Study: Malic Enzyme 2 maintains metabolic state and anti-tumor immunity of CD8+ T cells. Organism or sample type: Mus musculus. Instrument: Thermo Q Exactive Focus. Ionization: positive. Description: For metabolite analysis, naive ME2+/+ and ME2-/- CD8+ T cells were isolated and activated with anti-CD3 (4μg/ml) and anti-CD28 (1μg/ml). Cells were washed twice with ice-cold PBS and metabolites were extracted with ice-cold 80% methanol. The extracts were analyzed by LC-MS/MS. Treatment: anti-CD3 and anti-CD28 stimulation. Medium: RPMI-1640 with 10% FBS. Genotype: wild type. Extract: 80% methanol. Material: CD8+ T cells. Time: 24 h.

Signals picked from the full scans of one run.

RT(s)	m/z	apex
494	518.317	1.4e5
494	82.537	1.1e5
496	562.343	2.7e5
496	139.050	2.7e5
496	198.011	2.2e5
498	158.981	6.4e5
498	168.961	3.7e5
498	584.357	3.1e5
498	268.104	2.7e5
499	133.968	2.0e5
499	176.992	1.6e5
499	217.107	1.3e5
500	156.984	2.0e6
500	115.957	7.7e5
500	174.995	4.7e5
500	606.370	3.9e5
500	117.954	2.5e5
500	170.958	2.5e5
500	90.526	2.1e5
500	120.982	1.1e5
501	114.066	2.2e6
501	181.028	1.4e6
501	130.159	4.7e5
501	628.383	4.6e5
501	132.984	2.6e5
501	121.966	2.5e5
501	152.983	1.4e5
502	650.396	5.2e5
503	144.982	1.8e6
503	672.409	6.1e5
503	159.051	1.4e5
503	123.964	1.3e5
504	87.092	6.7e5
504	694.423	5.8e5
504	173.916	3.2e5
504	175.913	2.1e5
505	80.948	1.1e6
505	716.436	4.2e5
505	738.449	2.8e5
505	192.845	2.1e5
